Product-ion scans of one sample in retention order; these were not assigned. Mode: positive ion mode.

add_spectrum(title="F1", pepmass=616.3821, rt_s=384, peak_mz=[616.3815, 563.3362, 562.3337, 561.3207, 560.3191, 504.2617, 488.2621, 487.2519, 486.2414, 345.1652, 341.1553, 336.1456, 329.1589, 290.1366, 255.1194, 253.1043, 246.1480, 223.0900, 197.0804, 181.0831, 137.0544, 123.0403], relInt=[100, 3, 10, 3, 8, 1, 1, 1, 1, 1, 1, 1, 1, 1, 1, 1, 2, 1, 1, 1, 1, 1])

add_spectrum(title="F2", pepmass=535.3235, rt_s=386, peak_mz=[535.3247, 533.3586, 533.3040, 532.3929, 480.2647, 479.2620, 307.1531, 295.1490, 295.1200, 293.1355, 279.1193, 255.1196, 251.1238, 249.1091, 235.1314, 197.0773, 183.0607, 137.0552, 123.0812, 123.0412, 113.0568, 97.0622], relInt=[100, 3, 1, 2, 3, 11, 1, 2, 2, 2, 2, 2, 2, 2, 2, 2, 1, 1, 1, 2, 2, 1])

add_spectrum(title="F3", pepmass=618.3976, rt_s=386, peak_mz=[618.3949, 616.3813, 615.4582, 562.3272, 560.3158, 369.1662, 329.1600, 313.1647, 295.1014, 279.1567, 267.1169, 255.1197, 251.1204, 235.1311, 211.0912, 197.0796, 195.0998, 181.0829, 137.0557, 123.0811, 123.0394, 105.0311], relInt=[68, 100, 6, 6, 8, 9, 6, 9, 13, 6, 13, 9, 5, 5, 5, 6, 8, 12, 7, 6, 10, 6])

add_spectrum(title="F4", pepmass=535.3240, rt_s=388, peak_mz=[535.3259, 533.3809, 532.3751, 363.1759, 295.1142, 293.1351, 279.1215, 278.1801, 277.1429, 277.1068, 265.1027, 255.1207, 253.1004, 237.1076, 235.1295, 209.0765, 193.0772, 183.0600, 181.0814, 137.0953, 137.0539, 123.0400], relInt=[100, 22, 20, 10, 11, 14, 16, 11, 12, 10, 11, 16, 16, 17, 11, 15, 14, 12, 13, 10, 14, 25])

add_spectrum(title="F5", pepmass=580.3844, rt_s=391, peak_mz=[580.3848, 524.3215, 506.3147, 479.3209, 478.3170, 422.2567, 405.2477, 404.2430, 376.2469, 362.2328, 349.1823, 348.1798, 330.1703, 320.1865, 304.1866, 303.1790, 302.1746, 276.1945, 260.1626, 246.1116, 228.0997, 202.1215], relInt=[100, 9, 4, 5, 20, 5, 8, 28, 7, 15, 3, 15, 16, 4, 4, 4, 26, 6, 3, 5, 8, 6])

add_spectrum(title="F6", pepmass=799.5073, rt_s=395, peak_mz=[799.5065, 665.4149, 664.4095, 663.4072, 490.3017, 489.3010, 488.2975, 409.2401, 408.2430, 407.2397, 360.2133, 280.1612, 279.1553, 267.1183, 266.1457, 219.1212, 197.0772, 184.0708, 181.0809, 151.0710, 123.0396, 91.0382], relInt=[100, 1, 8, 16, 1, 6, 20, 1, 6, 29, 3, 2, 15, 1, 1, 2, 1, 1, 1, 2, 1, 1])

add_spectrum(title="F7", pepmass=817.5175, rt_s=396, peak_mz=[817.5194, 815.4868, 814.5234, 761.4627, 732.4677, 645.3971, 441.2031, 369.1902, 329.1557, 311.1512, 297.1288, 279.1544, 267.1201, 255.1210, 253.1029, 237.1087, 223.0939, 209.0752, 195.0991, 181.0855, 137.0547, 123.0398], relInt=[100, 3, 3, 2, 2, 1, 1, 1, 2, 2, 1, 1, 2, 2, 2, 2, 1, 2, 2, 2, 1, 5])

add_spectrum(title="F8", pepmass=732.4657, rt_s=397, peak_mz=[732.4662, 730.4504, 677.4064, 676.4037, 602.3296], relInt=[100, 8, 2, 5, 1])

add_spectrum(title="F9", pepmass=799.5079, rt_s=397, peak_mz=[799.5086, 733.4639, 732.4626, 664.4146, 663.4096, 578.3524, 503.2737, 489.3000, 488.2975, 408.2439, 407.2401, 266.1486, 219.1209, 209.0779, 197.0791, 195.0991, 184.0715, 181.0831, 151.0727, 137.0549, 123.0412, 91.0385], relInt=[100, 2, 2, 4, 13, 5, 2, 10, 37, 10, 47, 2, 5, 3, 2, 2, 4, 2, 5, 2, 3, 3])

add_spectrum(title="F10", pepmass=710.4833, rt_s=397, peak_mz=[450.2112, 404.2068, 394.1479, 386.1955, 377.1418, 376.1380, 358.2011, 358.1283, 349.1470, 348.1435, 332.1480, 331.1348, 330.1329, 314.1381, 312.1220, 304.1527, 303.1395, 302.1375, 286.1429, 285.1299, 284.1271, 256.1326], relInt=[17, 24, 20, 40, 21, 97, 19, 30, 15, 71, 19, 19, 100, 22, 27, 18, 12, 70, 42, 13, 80, 17])

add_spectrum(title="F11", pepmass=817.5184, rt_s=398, peak_mz=[817.5181, 814.5410, 762.4592, 761.4546, 734.4647, 733.4703, 732.4626, 646.4058, 645.4109, 457.2355, 313.1618, 255.1177, 237.1089, 209.0758, 181.0833, 177.0874, 137.0552, 123.0407], relInt=[100, 1, 1, 3, 1, 1, 3, 1, 1, 1, 1, 1, 1, 1, 1, 1, 1, 1])

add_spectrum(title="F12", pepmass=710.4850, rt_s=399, peak_mz=[460.2711, 404.2077, 394.1517, 386.1960, 376.1395, 374.1228, 358.2000, 358.1279, 348.1432, 346.1285, 332.1464, 331.1369, 330.1333, 328.1168, 314.1364, 312.1232, 302.1379, 300.1217, 286.1428, 285.1277, 284.1267, 256.1318], relInt=[26, 26, 20, 69, 76, 50, 41, 37, 63, 20, 20, 19, 100, 22, 24, 27, 74, 21, 44, 19, 98, 26])

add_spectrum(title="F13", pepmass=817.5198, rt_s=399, peak_mz=[817.5200, 815.5187, 814.5350, 813.5261, 762.4520, 761.4584, 730.4445, 646.4064, 645.4160, 459.2216, 397.1837, 283.1134, 267.1176, 255.1203, 237.1109, 223.0903, 211.0930, 209.0781, 197.0775, 195.0985, 137.0570, 123.0400], relInt=[100, 1, 1, 1, 1, 3, 1, 1, 1, 1, 1, 1, 1, 1, 1, 1, 1, 1, 1, 1, 1, 1])

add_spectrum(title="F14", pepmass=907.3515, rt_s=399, peak_mz=[907.3530, 905.5714, 653.4082, 652.4125, 651.4076, 649.3912, 488.2963, 448.1993, 443.2288, 408.2522, 407.2396, 397.1838, 335.1895, 325.1612, 255.1198, 235.1300, 211.0932, 209.0784, 197.0786, 195.0990, 137.0545, 123.0394], relInt=[100, 5, 5, 21, 59, 3, 9, 5, 3, 3, 18, 3, 3, 3, 6, 3, 4, 6, 4, 6, 7, 4])

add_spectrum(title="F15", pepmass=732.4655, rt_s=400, peak_mz=[732.4656, 730.4510, 677.4041, 676.4052, 675.3928, 674.3901, 602.3311, 415.1921, 387.1998, 369.1913, 329.1557, 311.1466, 279.1568, 255.1198, 209.0790, 197.0802, 195.0986, 193.0829, 184.0725, 181.0854, 137.0566, 123.0407], relInt=[100, 56, 1, 5, 2, 4, 1, 1, 1, 1, 1, 1, 3, 1, 2, 1, 1, 1, 1, 1, 1, 2])

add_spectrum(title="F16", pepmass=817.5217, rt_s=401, peak_mz=[817.5211, 815.5447, 814.5250, 762.4590, 645.4120, 408.2433, 407.2411, 385.1841, 329.1540, 267.1201, 255.1211, 237.1075, 223.0948, 221.1123, 211.0945, 209.0758, 197.0768, 195.0965, 181.0810, 138.0629, 137.0569, 123.0391], relInt=[100, 3, 6, 2, 2, 2, 3, 2, 3, 3, 2, 2, 3, 2, 2, 4, 4, 2, 3, 2, 3, 4])

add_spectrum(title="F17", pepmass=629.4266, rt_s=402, peak_mz=[627.4974, 627.3857, 341.1578, 329.1544, 311.1471, 295.1515, 277.1400, 267.1205, 255.1206, 253.1029, 251.1246, 239.1243, 237.1094, 223.0930, 209.0782, 197.0783, 195.0991, 193.0836, 181.0820, 137.0557, 124.0485, 123.0399], relInt=[10, 100, 12, 12, 12, 12, 13, 10, 14, 10, 12, 8, 11, 10, 14, 15, 13, 11, 21, 18, 9, 27])

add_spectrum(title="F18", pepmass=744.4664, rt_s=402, peak_mz=[744.4662, 691.4262, 690.4178, 689.4052, 688.4017, 632.3388, 614.3304, 385.1809, 329.1615, 255.1189, 211.0951, 209.0765, 181.0819, 137.0558, 123.0405], relInt=[100, 1, 3, 2, 5, 1, 1, 1, 1, 1, 1, 1, 1, 1, 1])

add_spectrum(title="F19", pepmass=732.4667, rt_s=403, peak_mz=[732.4655, 730.5148, 730.4517, 729.5341, 676.4097, 415.1938, 403.1957, 387.1939, 385.1810, 369.1906, 329.1546, 313.1606, 255.1207, 253.1396, 237.1085, 209.0772, 197.0773, 195.0972, 184.0747, 181.0816, 137.0538, 123.0404], relInt=[100, 6, 38, 5, 6, 5, 5, 7, 6, 7, 7, 6, 6, 6, 7, 11, 10, 7, 13, 10, 9, 9])

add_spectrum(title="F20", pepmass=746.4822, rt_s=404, peak_mz=[746.4827, 744.4673, 691.4238, 690.4208, 689.4081, 688.4036, 663.4089, 632.3359, 453.1890, 255.1204, 253.1068, 209.0780, 123.0404], relInt=[100, 64, 2, 6, 2, 4, 1, 1, 1, 1, 1, 1, 1])

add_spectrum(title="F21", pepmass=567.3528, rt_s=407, peak_mz=[391.2128, 335.1493, 323.1443, 318.1412, 317.1375, 307.1519, 289.1417, 275.1285, 261.1472, 261.0763, 243.0626, 233.0801, 216.0712, 215.0691, 205.0855, 191.0675, 188.0773, 187.0744, 181.0811, 173.0587, 159.0797, 123.0397], relInt=[15, 12, 9, 14, 36, 11, 66, 18, 25, 20, 30, 39, 9, 100, 17, 11, 9, 44, 17, 13, 11, 12])

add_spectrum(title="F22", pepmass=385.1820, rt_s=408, peak_mz=[385.1823, 256.1248, 255.1199, 237.1101, 223.0939, 219.0656, 209.0793, 197.0772, 195.1010, 183.0622, 181.0833, 179.1011, 179.0652, 165.0478, 164.0786, 139.0730, 138.0631, 137.0931, 137.0552, 123.0394, 121.0605, 97.0643], relInt=[10, 10, 100, 24, 16, 9, 14, 20, 11, 45, 15, 9, 18, 9, 9, 13, 13, 9, 23, 42, 31, 13])

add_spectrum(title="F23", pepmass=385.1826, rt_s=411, peak_mz=[255.1195, 253.1051, 239.0834, 237.1077, 219.0661, 209.0800, 197.0770, 195.0982, 183.0614, 181.0812, 179.1068, 179.0629, 177.0876, 165.0510, 164.0770, 153.0891, 139.0743, 138.0621, 137.0563, 125.0195, 123.0404, 121.0614], relInt=[100, 14, 13, 31, 14, 11, 36, 17, 61, 18, 14, 11, 11, 12, 19, 11, 20, 20, 25, 16, 56, 23])

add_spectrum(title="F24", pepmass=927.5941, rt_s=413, peak_mz=[927.5932, 925.6266, 664.4077, 663.4093, 618.3896, 617.3860, 616.3813, 488.2960, 409.2455, 408.2442, 407.2399, 360.2116, 347.2070, 280.1588, 279.1564, 266.1482, 220.1251, 219.1207, 181.0818, 176.0664, 151.0712, 123.0396], relInt=[100, 1, 2, 5, 2, 7, 17, 1, 1, 5, 18, 2, 3, 1, 5, 3, 1, 5, 1, 1, 4, 1])

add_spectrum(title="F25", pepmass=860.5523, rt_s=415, peak_mz=[860.5522, 858.5361, 805.4933, 804.4895], relInt=[100, 7, 1, 3])

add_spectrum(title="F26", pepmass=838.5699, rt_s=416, peak_mz=[634.3595, 532.2902, 515.2829, 514.2808, 504.2247, 476.2281, 459.2195, 458.2175, 449.1645, 448.1608, 440.2076, 430.1495, 420.1664, 412.2124, 403.1589, 402.1550, 385.1472, 384.1437, 374.1603, 356.1492, 338.1375, 328.1529], relInt=[10, 10, 11, 34, 26, 13, 15, 43, 12, 42, 16, 23, 29, 11, 27, 100, 16, 59, 23, 35, 23, 9])

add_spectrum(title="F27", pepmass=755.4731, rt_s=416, peak_mz=[755.4735, 753.4709, 700.4187, 699.4084, 431.2084, 403.2184, 397.1841, 381.1884, 357.1341, 337.1612, 287.0918, 267.1187, 255.1198, 253.1042, 221.1112, 209.0780, 197.0760, 195.0980, 193.0820, 181.0836, 137.0565, 123.0410], relInt=[100, 1, 1, 4, 1, 1, 1, 1, 1, 1, 1, 1, 1, 1, 1, 1, 1, 1, 1, 2, 1, 2])

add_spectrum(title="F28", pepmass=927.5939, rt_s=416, peak_mz=[927.5932, 861.5564, 860.5515, 706.4378, 705.4349, 664.4119, 663.4061, 616.3824, 501.2187, 473.2263, 407.2395, 360.2200, 297.1301, 279.1540, 266.1475, 223.0940, 209.0772, 197.0775, 195.0994, 181.0840, 137.0568, 123.0406], relInt=[100, 4, 9, 4, 3, 8, 19, 3, 3, 3, 14, 3, 3, 10, 13, 4, 5, 6, 3, 3, 3, 6])

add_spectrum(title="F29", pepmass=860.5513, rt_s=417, peak_mz=[860.5515, 858.5367, 805.4904, 804.4863, 802.4741], relInt=[100, 25, 1, 3, 1])

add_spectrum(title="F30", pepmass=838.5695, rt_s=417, peak_mz=[634.3624, 515.2855, 514.2809, 504.2238, 486.2870, 476.2290, 459.2230, 458.2169, 449.1659, 448.1606, 440.2076, 430.1497, 420.1649, 412.2105, 403.1564, 402.1550, 385.1475, 384.1441, 374.1584, 356.1494, 338.1378, 310.1429], relInt=[13, 13, 35, 24, 12, 12, 19, 49, 14, 40, 28, 21, 31, 18, 29, 100, 14, 58, 21, 39, 30, 12])

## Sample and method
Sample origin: Pseudonectria foliicola
Mass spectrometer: impact HD
Preparation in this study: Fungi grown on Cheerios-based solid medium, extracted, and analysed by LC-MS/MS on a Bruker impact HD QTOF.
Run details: material: fungal culture extract; medium: Cheerios-based medium
Study: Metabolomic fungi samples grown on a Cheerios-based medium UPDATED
